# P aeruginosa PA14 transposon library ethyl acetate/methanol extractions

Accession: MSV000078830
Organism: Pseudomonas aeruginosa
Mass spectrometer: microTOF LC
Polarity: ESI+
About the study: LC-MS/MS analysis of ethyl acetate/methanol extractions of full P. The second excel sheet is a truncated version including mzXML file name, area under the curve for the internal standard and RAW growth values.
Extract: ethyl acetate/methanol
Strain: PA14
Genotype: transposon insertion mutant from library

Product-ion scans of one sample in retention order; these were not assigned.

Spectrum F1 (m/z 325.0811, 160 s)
VS, > 60 %:
190.0342
S, 25–60 %:
146.0316; 172.0457
M, 5–25 %:
69.0620; 70.0666; 101.0281; 116.0737; 128.0553; 136.9984; 159.0661; 190.1500; 193.0969; 194.9970; 231.1082

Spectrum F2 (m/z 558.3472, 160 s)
VS, > 60 %:
263.1430; 360.1936
M, 5–25 %:
70.0677; 212.1487; 213.0943; 229.1607; 264.1445; 326.2090; 361.2049
W, ≤ 5 %:
195.1118; 199.1396; 231.1663; 351.2008; 357.2107

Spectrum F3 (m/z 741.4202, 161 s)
VS, > 60 %:
230.1181; 512.2844
S, 25–60 %:
183.1510; 217.1338; 302.1514; 337.2260; 365.2266; 415.2118; 484.2967
M, 5–25 %:
155.0854; 245.1273; 268.1671; 485.3040; 594.3273

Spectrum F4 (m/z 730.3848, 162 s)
VS, > 60 %:
244.1680
M, 5–25 %:
70.0664; 129.1003; 147.1151; 167.0800; 217.1351; 226.1579; 245.1635; 340.1356; 488.2861

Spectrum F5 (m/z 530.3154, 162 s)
VS, > 60 %:
229.1576
S, 25–60 %:
155.0837; 383.2294
M, 5–25 %:
120.0820; 127.0865; 217.1344; 230.1575; 245.1297; 269.1558; 274.1615; 284.1490; 286.1840; 302.1461; 384.2457

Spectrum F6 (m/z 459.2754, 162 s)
VS, > 60 %:
263.1422
S, 25–60 %:
169.1351; 360.1951
M, 5–25 %:
98.0645; 127.0812; 195.1150; 197.1280; 217.1279; 264.1430; 361.2000; 364.2275
W, ≤ 5 %:
245.1317; 320.1458

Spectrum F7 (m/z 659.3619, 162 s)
VS, > 60 %:
344.1843
S, 25–60 %:
227.1033
M, 5–25 %:
120.0831; 141.1026; 169.0987; 199.1099; 217.1362; 229.1214; 245.1256; 247.1310; 298.1551; 316.1701; 345.1866; 491.2503

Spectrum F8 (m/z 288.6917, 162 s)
VS, > 60 %:
110.0726; 178.1360; 223.1582
S, 25–60 %:
251.1503
M, 5–25 %:
70.0662; 86.0962; 93.0438; 111.0763; 116.0722; 138.0716; 179.1378; 202.1035; 224.1597; 252.1669

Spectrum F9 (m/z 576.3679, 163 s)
VS, > 60 %:
211.1467; 251.1530
S, 25–60 %:
110.0734; 183.1509; 223.1567; 326.2090
M, 5–25 %:
116.0712; 138.0696; 178.1349; 184.1554; 224.1626; 229.1569; 252.1465; 461.2788

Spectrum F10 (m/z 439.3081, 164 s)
VS, > 60 %:
183.1510; 211.1463
S, 25–60 %:
229.1578
M, 5–25 %:
70.0668; 86.0966; 116.0729; 184.1514; 212.1471; 230.1561; 324.2297; 326.2114
W, ≤ 5 %:
327.2082

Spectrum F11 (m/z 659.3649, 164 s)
VS, > 60 %:
344.1845
S, 25–60 %:
227.1040
M, 5–25 %:
120.0827; 141.1047; 169.0979; 199.1111; 217.1349; 229.1201; 245.1284; 316.1652; 326.1745; 345.1866; 491.2525
W, ≤ 5 %:
298.1577

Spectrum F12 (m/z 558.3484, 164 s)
VS, > 60 %:
263.1409; 360.1943
M, 5–25 %:
171.1518; 195.1129; 264.1460; 361.1964
W, ≤ 5 %:
70.0653; 199.1463

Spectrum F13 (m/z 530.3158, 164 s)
VS, > 60 %:
229.1559
S, 25–60 %:
155.0839
M, 5–25 %:
70.0665; 120.0817; 127.0870; 217.1365; 230.1583; 245.1318; 286.1783; 302.1504; 383.2314
W, ≤ 5 %:
183.1518; 393.2163

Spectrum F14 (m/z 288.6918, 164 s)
VS, > 60 %:
110.0720
S, 25–60 %:
178.1344; 223.1582; 251.1498
M, 5–25 %:
70.0655; 86.0961; 95.0682; 111.0765; 116.0725; 130.0680; 155.0905; 206.1346; 224.1613; 252.1574

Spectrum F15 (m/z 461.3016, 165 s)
VS, > 60 %:
263.1409; 360.1971
S, 25–60 %:
169.1348; 197.1333; 264.1515
M, 5–25 %:
70.0665; 126.0567; 136.1043; 146.0658; 201.0778; 205.1016; 244.1580; 252.1624; 361.2108

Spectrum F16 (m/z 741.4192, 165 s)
VS, > 60 %:
230.1162; 512.2903
S, 25–60 %:
155.0819; 252.1356; 337.2258; 365.2204; 484.2916
M, 5–25 %:
183.1510; 217.1376; 231.1150; 240.1752; 245.1364; 338.2296; 513.2905

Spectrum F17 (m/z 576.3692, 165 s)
VS, > 60 %:
110.0706; 211.1469; 223.1575; 251.1540
S, 25–60 %:
183.1512; 326.2101
M, 5–25 %:
178.1357; 212.1507; 224.1593; 234.1199; 241.1958; 252.1588; 327.2042; 461.2908

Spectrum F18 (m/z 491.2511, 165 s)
VS, > 60 %:
120.0830; 217.1342; 245.1317; 376.1728
S, 25–60 %:
116.0753; 201.1065; 218.1356; 229.0978; 263.1403; 264.1480
M, 5–25 %:
104.0522; 181.0951; 246.1338; 377.1792

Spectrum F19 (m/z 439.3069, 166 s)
VS, > 60 %:
183.1506; 211.1466; 229.1573
S, 25–60 %:
86.0968; 326.2119
M, 5–25 %:
70.0644; 116.0717; 184.1535; 212.1521; 324.2321; 327.2102
W, ≤ 5 %:
126.0580; 213.1485; 221.1124

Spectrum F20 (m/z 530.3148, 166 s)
VS, > 60 %:
229.1569
M, 5–25 %:
120.0826; 127.0901; 155.0818; 217.1337; 230.1560; 286.1771; 383.2282
W, ≤ 5 %:
274.1565; 302.1518; 393.2231

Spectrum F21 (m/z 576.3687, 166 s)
VS, > 60 %:
211.1458; 251.1524
S, 25–60 %:
110.0720; 183.1514; 223.1604; 326.2124
M, 5–25 %:
116.0686; 178.1331; 206.1356; 224.1615; 229.1601; 252.1523; 319.2142; 324.2201

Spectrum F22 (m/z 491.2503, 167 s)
VS, > 60 %:
104.0543; 217.1335; 245.1295; 263.1375
S, 25–60 %:
70.0666; 116.0711; 120.0849; 201.1056; 229.1094; 376.1716
M, 5–25 %:
181.1054; 202.1098; 261.1257; 328.1638

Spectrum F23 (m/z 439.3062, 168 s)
VS, > 60 %:
211.1451; 229.1551; 326.2107
S, 25–60 %:
183.1498
M, 5–25 %:
70.0667; 86.0947; 120.0837; 184.1513; 195.1129; 212.1474; 213.1262; 216.9621; 230.1588; 327.2162

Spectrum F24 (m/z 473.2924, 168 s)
VS, > 60 %:
229.1556
S, 25–60 %:
217.1346
M, 5–25 %:
183.1506; 215.1445; 218.1400; 226.1200; 230.1595; 245.1337; 325.1843; 430.1641
W, ≤ 5 %:
70.0656; 116.0738; 211.1490; 354.2177

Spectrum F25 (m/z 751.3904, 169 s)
VS, > 60 %:
263.1399; 489.2419
S, 25–60 %:
233.1278; 261.1276; 326.1738; 461.2526
M, 5–25 %:
166.0925; 169.1396; 181.1008; 293.1180; 360.1995; 361.1974; 392.1898; 490.2442

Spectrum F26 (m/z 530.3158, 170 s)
VS, > 60 %:
229.1581
S, 25–60 %:
155.0836
M, 5–25 %:
70.0660; 120.0828; 127.0882; 217.1371; 230.1591; 284.1450; 286.1789; 383.2263
W, ≤ 5 %:
183.1521; 245.1298; 285.1423; 302.1542

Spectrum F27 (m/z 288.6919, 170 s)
VS, > 60 %:
110.0733; 178.1355; 223.1568
S, 25–60 %:
251.1526
M, 5–25 %:
70.0631; 83.0603; 86.0965; 111.0766; 116.0698; 167.1600; 179.1292; 181.1130; 206.1339; 224.1578

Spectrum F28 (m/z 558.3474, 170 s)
VS, > 60 %:
263.1419; 360.1960
M, 5–25 %:
167.1189; 171.1564; 195.1152; 264.1456; 361.1954
W, ≤ 5 %:
199.1460

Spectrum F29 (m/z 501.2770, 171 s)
VS, > 60 %:
230.1152; 337.2273
S, 25–60 %:
70.0669; 155.0847; 183.0973; 183.1524; 184.0770; 204.1419; 213.0897; 217.1387; 229.1016; 245.1280; 252.1369; 261.1276

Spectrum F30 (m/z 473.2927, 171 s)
VS, > 60 %:
229.1573
M, 5–25 %:
70.0682; 120.0818; 183.1487; 217.1335; 230.1627; 245.1302; 247.0550
W, ≤ 5 %:
215.1395

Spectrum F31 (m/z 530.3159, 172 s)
VS, > 60 %:
229.1576
S, 25–60 %:
155.0835
M, 5–25 %:
70.0658; 120.0826; 127.0879; 230.1585; 284.1430; 302.1519
W, ≤ 5 %:
217.1355; 274.1560

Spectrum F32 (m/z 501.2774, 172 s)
VS, > 60 %:
230.1144
S, 25–60 %:
183.1491; 213.0895; 233.1318; 261.1244; 337.2229
M, 5–25 %:
136.0765; 155.0830; 217.1330; 240.1719; 245.1275; 252.1347; 318.1477; 365.2197

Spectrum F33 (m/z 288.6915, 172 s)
VS, > 60 %:
110.0732
S, 25–60 %:
178.1347; 223.1557
M, 5–25 %:
70.0660; 83.0602; 95.0599; 116.0713; 179.1340; 183.1516; 206.1306; 224.1573; 233.1457; 234.1255; 251.1513

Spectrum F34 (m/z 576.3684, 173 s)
VS, > 60 %:
211.1467; 223.1569
S, 25–60 %:
178.1327; 183.1530; 251.1526; 326.2066
M, 5–25 %:
110.0737; 206.1336; 212.1479; 224.1620; 229.1535; 252.1634; 327.2091; 461.2841

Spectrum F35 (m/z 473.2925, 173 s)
VS, > 60 %:
229.1574
S, 25–60 %:
217.1335
M, 5–25 %:
70.0667; 120.0836; 183.1492; 230.1603; 245.1338; 263.1380
W, ≤ 5 %:
247.0488; 438.2818

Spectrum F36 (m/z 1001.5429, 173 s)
VS, > 60 %:
230.1163; 337.2267; 365.2190
S, 25–60 %:
183.1503; 252.1365; 594.3274
M, 5–25 %:
155.0863; 217.1323; 229.1573; 233.1320; 338.2263; 505.2510; 595.3314; 772.4092

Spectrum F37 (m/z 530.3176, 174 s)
VS, > 60 %:
229.1584
S, 25–60 %:
155.0832
M, 5–25 %:
70.0655; 127.0891; 230.1616; 284.1409; 302.1548
W, ≤ 5 %:
120.0829; 183.1501; 274.1590

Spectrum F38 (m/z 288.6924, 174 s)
VS, > 60 %:
110.0736; 178.1343; 223.1572
M, 5–25 %:
70.0651; 83.0601; 86.0979; 95.0595; 111.0774; 116.0739; 179.1361; 206.1314; 224.1601; 251.1529; 252.1581

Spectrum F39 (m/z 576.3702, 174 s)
VS, > 60 %:
183.1519; 211.1466; 223.1574; 251.1515
S, 25–60 %:
110.0728; 326.2097
M, 5–25 %:
178.1368; 206.1326; 224.1600; 229.1576; 234.1249; 252.1515; 324.2260; 461.2974

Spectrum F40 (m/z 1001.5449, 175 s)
VS, > 60 %:
337.2256; 365.2184
S, 25–60 %:
230.1172; 252.1371; 261.1244; 594.3232
M, 5–25 %:
155.0811; 183.1483; 233.1323; 240.1736; 338.2227; 505.2540; 595.3284; 772.4044

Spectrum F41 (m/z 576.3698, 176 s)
VS, > 60 %:
183.1506; 211.1469; 223.1570; 251.1521
S, 25–60 %:
326.2070
M, 5–25 %:
110.0714; 178.1350; 184.1525; 212.1503; 224.1574; 229.1557; 252.1548; 327.2208; 439.2875

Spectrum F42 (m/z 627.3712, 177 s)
VS, > 60 %:
383.2308
S, 25–60 %:
70.0657; 217.1376; 229.1546
M, 5–25 %:
127.0852; 155.0847; 169.1347; 183.1476; 230.1685; 252.1364; 286.1759; 356.1505; 399.1974; 458.7158

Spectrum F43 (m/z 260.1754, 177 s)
VS, > 60 %:
146.0580; 175.0644
S, 25–60 %:
159.0744; 177.0587; 189.0700
M, 5–25 %:
128.0477; 145.0660; 147.0688; 158.0653; 172.0734; 198.0882; 202.0822; 205.0559; 258.1690

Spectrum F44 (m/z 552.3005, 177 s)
VS, > 60 %:
229.1563
S, 25–60 %:
183.1476; 211.1452; 439.2003
M, 5–25 %:
84.0796; 195.0893; 203.0982; 223.1448; 230.1187; 337.2232; 359.6957; 365.2119; 377.1897; 518.6259

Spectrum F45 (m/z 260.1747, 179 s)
VS, > 60 %:
159.0706; 172.0747; 175.0643
S, 25–60 %:
147.0735; 176.0725; 258.1504
M, 5–25 %:
118.0660; 120.0830; 144.1382; 146.0814; 160.0750; 177.0751; 188.0630; 188.1392

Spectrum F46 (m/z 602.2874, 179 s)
VS, > 60 %:
217.1376; 245.1295
S, 25–60 %:
116.0708; 167.0798; 340.1333
M, 5–25 %:
120.0829; 136.0890; 218.1336; 243.0831; 257.0950; 263.1380; 341.1395; 342.1239; 360.1899

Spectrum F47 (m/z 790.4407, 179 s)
VS, > 60 %:
229.1544; 383.2303
S, 25–60 %:
286.1754; 384.2363
M, 5–25 %:
136.0754; 155.0828; 217.1339; 233.1343; 245.1327; 261.1278; 390.1808; 408.2054; 530.2920; 562.2554

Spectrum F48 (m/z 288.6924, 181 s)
VS, > 60 %:
110.0731
S, 25–60 %:
178.1337; 223.1548
M, 5–25 %:
95.0629; 116.0715; 120.0691; 130.0677; 133.0798; 179.1403; 206.1293; 233.1368; 251.1456; 252.1562; 270.1794

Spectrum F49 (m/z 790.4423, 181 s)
VS, > 60 %:
383.2294
S, 25–60 %:
229.1550
M, 5–25 %:
136.0740; 155.0806; 217.1359; 230.1538; 233.1294; 261.1214; 286.1819; 384.2343; 390.1795; 408.1911; 505.2493; 530.2913

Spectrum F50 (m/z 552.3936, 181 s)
VS, > 60 %:
211.1460; 229.1544
S, 25–60 %:
183.1519
M, 5–25 %:
70.0663; 184.1473; 188.0807; 212.1406; 230.1474; 244.1342; 324.2395; 337.2299; 421.2879; 439.1877; 439.2935

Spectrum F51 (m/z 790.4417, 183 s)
VS, > 60 %:
383.2296
S, 25–60 %:
229.1560
M, 5–25 %:
136.0759; 155.0849; 217.1329; 233.1322; 252.1353; 261.1253; 286.1782; 337.2274; 384.2335; 408.1920; 530.2944; 627.3446

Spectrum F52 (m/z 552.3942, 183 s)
VS, > 60 %:
229.1556
S, 25–60 %:
183.1473; 211.1463
M, 5–25 %:
86.0979; 184.1535; 212.1483; 230.1589; 306.2130; 324.2321

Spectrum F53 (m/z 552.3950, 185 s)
VS, > 60 %:
211.1459; 229.1574
S, 25–60 %:
183.1514
M, 5–25 %:
70.0674; 86.0979; 212.1502; 230.1588; 324.2349
W, ≤ 5 %:
439.2849

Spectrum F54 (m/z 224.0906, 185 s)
VS, > 60 %:
179.0617
S, 25–60 %:
180.0650; 207.0569
M, 5–25 %:
152.0476; 153.0464; 171.0603; 178.0273; 182.0842; 197.0751; 208.0571
W, ≤ 5 %:
170.0647; 181.0813; 215.1443

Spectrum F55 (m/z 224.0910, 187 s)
VS, > 60 %:
179.0613
S, 25–60 %:
207.0571
M, 5–25 %:
152.0480; 180.0650; 181.0778; 196.0857; 208.0597

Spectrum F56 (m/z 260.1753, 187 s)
VS, > 60 %:
159.0674; 175.0652
S, 25–60 %:
146.0605; 147.0685; 172.0738; 188.0732; 258.1533
M, 5–25 %:
94.0673; 130.0665; 148.0369; 162.0571; 176.0659; 189.0792; 202.1097

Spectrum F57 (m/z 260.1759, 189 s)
VS, > 60 %:
175.0631
S, 25–60 %:
159.0709
M, 5–25 %:
146.0637; 158.0572; 160.0689; 162.0581; 174.0570; 176.0712; 184.0728; 186.0849; 188.0722; 189.0772; 214.1165; 242.1567

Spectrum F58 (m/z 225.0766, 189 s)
VS, > 60 %:
179.0612
S, 25–60 %:
207.0565
M, 5–25 %:
120.0553; 152.0522; 170.0588; 171.0582; 178.0349; 180.0642; 208.0594
W, ≤ 5 %:
116.0527; 159.0524; 181.0811

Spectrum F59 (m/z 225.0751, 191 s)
VS, > 60 %:
179.0605
S, 25–60 %:
178.0339; 180.0694; 207.0554
M, 5–25 %:
92.0443; 120.0449; 125.0364; 129.0450; 130.0388; 150.0506; 152.0481; 197.0780; 208.0564; 217.7506

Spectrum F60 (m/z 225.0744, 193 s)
VS, > 60 %:
179.0608; 207.0563
S, 25–60 %:
178.0332
M, 5–25 %:
120.0457; 129.0450; 152.0512; 153.0514; 154.0444; 171.0578; 180.0622; 181.0758; 197.0651; 208.0641; 209.0546

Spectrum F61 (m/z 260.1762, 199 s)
VS, > 60 %:
159.0697; 175.0631
S, 25–60 %:
146.0614; 147.0709; 162.0540; 176.0708
M, 5–25 %:
160.0763; 172.0756; 174.0607; 177.0757; 186.0912; 188.0723; 189.0751; 258.1556

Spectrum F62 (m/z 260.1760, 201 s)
VS, > 60 %:
175.0652
S, 25–60 %:
159.0704
M, 5–25 %:
146.0594; 147.0677; 158.0691; 160.0708; 162.0605; 172.0788; 176.0702; 186.0903; 188.0734; 258.1623

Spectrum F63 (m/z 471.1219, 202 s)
VS, > 60 %:
247.0507
S, 25–60 %:
248.0550
M, 5–25 %:
110.0695; 124.0553; 194.1348; 229.1553; 245.1923; 246.0714; 255.1726; 265.0613; 285.1766; 291.7040; 328.1565; 354.2058

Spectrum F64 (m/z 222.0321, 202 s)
VS, > 60 %:
179.0620
S, 25–60 %:
207.0592
M, 5–25 %:
152.0500
W, ≤ 5 %:
178.9045; 197.0710; 208.0428

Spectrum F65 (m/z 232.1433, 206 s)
VS, > 60 %:
159.0701
S, 25–60 %:
162.0558; 172.0760; 175.0626; 186.0938
M, 5–25 %:
103.0497; 130.0677; 131.0728; 144.0437; 145.0458; 146.0578; 158.0678; 163.0642; 176.0715

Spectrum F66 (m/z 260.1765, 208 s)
VS, > 60 %:
175.0642
S, 25–60 %:
159.0690; 186.0916
M, 5–25 %:
130.0679; 146.0625; 147.0677; 158.0662; 162.0548; 172.0756; 176.0699; 188.0742; 189.0724; 258.1499
W, ≤ 5 %:
214.1292

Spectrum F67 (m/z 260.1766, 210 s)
VS, > 60 %:
175.0643
S, 25–60 %:
159.0700
M, 5–25 %:
146.0615; 147.0701; 158.0672; 172.0765; 176.0706; 186.0882; 188.0694; 258.1577
W, ≤ 5 %:
162.0538; 184.0764; 189.0759

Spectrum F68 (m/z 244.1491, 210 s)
VS, > 60 %:
159.0683
S, 25–60 %:
130.0677; 160.0726; 172.0837; 174.0520; 175.0581; 186.0979
M, 5–25 %:
146.0655; 154.0679; 176.0768; 184.0760; 190.0702; 212.1136; 213.1103

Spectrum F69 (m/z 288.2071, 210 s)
VS, > 60 %:
172.0751; 270.1836; 286.1807
S, 25–60 %:
159.0703; 175.0632; 184.0752; 185.0793; 186.0866; 198.0906
M, 5–25 %:
146.0633; 160.0737; 174.0772; 268.1646; 272.1843

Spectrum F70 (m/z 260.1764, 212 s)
VS, > 60 %:
159.0679; 175.0631
S, 25–60 %:
147.0673; 188.0701
M, 5–25 %:
104.0484; 133.0530; 146.0602; 158.0581; 160.0776; 162.0573; 172.0806; 176.0641; 186.0649; 189.0715

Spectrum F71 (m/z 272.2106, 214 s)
VS, > 60 %:
159.0687
S, 25–60 %:
172.0777; 184.0748; 185.0839; 270.1836
M, 5–25 %:
130.0604; 144.0465; 145.0811; 160.0722; 168.0815; 173.0799; 175.0635; 186.0910; 200.0735

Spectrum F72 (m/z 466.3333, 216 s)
VS, > 60 %:
319.2429; 337.2531; 412.2875
S, 25–60 %:
209.1358; 227.1711; 250.1506
M, 5–25 %:
159.1157; 185.1380; 199.1507; 213.1617; 229.1560; 241.1861; 309.2526; 338.2563

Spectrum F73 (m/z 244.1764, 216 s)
VS, > 60 %:
159.0674
S, 25–60 %:
160.0728; 175.0675; 184.0820; 185.0814
M, 5–25 %:
146.0618; 147.0645; 161.0787; 172.0786; 173.0865; 176.0677; 186.0932; 187.0770; 242.1521

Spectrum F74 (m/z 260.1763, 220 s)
VS, > 60 %:
175.0637
S, 25–60 %:
159.0691
M, 5–25 %:
146.0619; 147.0691; 158.0615; 160.0766; 162.0566; 172.0762; 176.0683; 186.0901; 188.0694; 198.0948; 214.1204; 258.1533

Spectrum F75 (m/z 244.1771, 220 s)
VS, > 60 %:
159.0689
S, 25–60 %:
172.0783
M, 5–25 %:
147.0736; 160.0718; 168.0812; 173.0835; 174.0556; 175.0620; 184.0753; 185.0822; 200.1138; 242.1516
W, ≤ 5 %:
146.0627; 162.0565

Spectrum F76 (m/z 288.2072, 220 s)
VS, > 60 %:
159.0711; 175.0640; 270.1860; 286.1840
S, 25–60 %:
123.1194; 146.0596; 172.0790; 185.0811; 186.0556; 198.0968; 200.1114
M, 5–25 %:
240.1393; 271.1862; 272.1702

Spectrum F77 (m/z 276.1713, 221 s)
VS, > 60 %:
175.0630
S, 25–60 %:
274.1794
M, 5–25 %:
143.0767; 158.0650; 159.0693; 162.0565; 162.8526; 176.0687; 184.0812; 189.0697; 193.8586; 198.1180; 202.0851; 211.9302

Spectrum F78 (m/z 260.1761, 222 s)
VS, > 60 %:
175.0655
S, 25–60 %:
159.0692
M, 5–25 %:
130.0661; 144.0470; 146.0610; 147.0703; 158.0595; 162.0562; 172.0778; 176.0680; 186.0889; 188.0716; 189.0770; 258.1533

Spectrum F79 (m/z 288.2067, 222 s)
VS, > 60 %:
159.0711; 270.1874; 286.1796
S, 25–60 %:
173.0865; 175.0627; 184.0763; 186.0517
M, 5–25 %:
160.0801; 172.0746; 183.0649; 198.0941; 199.0941; 203.0891; 271.1927

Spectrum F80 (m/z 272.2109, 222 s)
VS, > 60 %:
159.0724; 184.0781; 270.1862
S, 25–60 %:
172.0759; 175.0627; 185.0847
M, 5–25 %:
87.0033; 120.0414; 168.0836; 173.0859; 186.0885; 189.0788; 214.0932; 217.0927

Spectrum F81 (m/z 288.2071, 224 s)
VS, > 60 %:
175.0615; 286.1811
S, 25–60 %:
159.0679; 160.0781; 162.0494; 198.0956; 270.1851
M, 5–25 %:
172.0776; 173.0842; 176.0727; 184.0760; 186.0594; 188.0704; 199.1243

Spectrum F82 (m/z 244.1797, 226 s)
VS, > 60 %:
159.0698
S, 25–60 %:
172.0792; 184.0793
M, 5–25 %:
158.0653; 160.0720; 168.0996; 175.0641; 183.0619; 185.0849; 188.0716; 226.0958; 242.1520
W, ≤ 5 %:
144.0442; 145.0441

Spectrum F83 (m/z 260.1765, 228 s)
VS, > 60 %:
159.0688; 175.0637
S, 25–60 %:
186.0903
M, 5–25 %:
130.0664; 146.0610; 147.0687; 158.0616; 160.0711; 162.0565; 172.0771; 176.0696; 187.0910; 188.0736; 258.1504

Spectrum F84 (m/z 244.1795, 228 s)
VS, > 60 %:
159.0690
S, 25–60 %:
172.0762
M, 5–25 %:
147.0685; 154.0678; 158.0587; 160.0744; 173.0843; 175.0646; 184.0777; 185.0903; 186.0864; 242.1522
W, ≤ 5 %:
130.0676; 174.0734

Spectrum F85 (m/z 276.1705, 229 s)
VS, > 60 %:
175.0635; 274.1805
M, 5–25 %:
146.0654; 159.0667; 174.0435; 176.0650; 186.0929; 188.0755; 191.0619; 192.0700; 202.0908; 244.1640; 258.1513; 273.2065

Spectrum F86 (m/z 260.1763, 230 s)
VS, > 60 %:
159.0690; 175.0642
S, 25–60 %:
172.0779; 186.0920
M, 5–25 %:
130.0652; 144.0435; 146.0602; 147.0697; 158.0602; 160.0713; 162.0571; 163.0576; 176.0670; 188.0717

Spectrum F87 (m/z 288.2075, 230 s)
VS, > 60 %:
159.0703; 270.1865
S, 25–60 %:
175.0634; 286.1834
M, 5–25 %:
160.0748; 162.0567; 172.0771; 173.0778; 176.0720; 184.0774; 186.0891; 198.0970; 271.1899
W, ≤ 5 %:
158.0596

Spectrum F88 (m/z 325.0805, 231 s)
VS, > 60 %:
190.0340
S, 25–60 %:
172.0455
M, 5–25 %:
128.0550; 146.0274; 147.0226; 173.0454; 180.0510; 206.0338; 209.0688; 212.0732; 223.0116; 266.1304; 277.2026; 323.2553

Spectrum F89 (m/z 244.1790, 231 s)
VS, > 60 %:
159.0694
S, 25–60 %:
175.0638
M, 5–25 %:
160.0751; 172.0782; 173.0798; 184.0772; 185.0836; 186.0557; 242.1536
W, ≤ 5 %:
55.9058; 130.0680; 145.0584; 162.0487

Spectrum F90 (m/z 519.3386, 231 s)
VS, > 60 %:
260.1655
M, 5–25 %:
162.0568; 258.1524; 261.1677
W, ≤ 5 %:
159.0658; 242.1570

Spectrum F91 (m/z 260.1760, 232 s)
VS, > 60 %:
159.0698; 175.0645
S, 25–60 %:
186.0913
M, 5–25 %:
146.0611; 147.0678; 158.0619; 160.0726; 162.0567; 172.0773; 173.0805; 176.0704; 184.0787; 188.0711; 198.0932
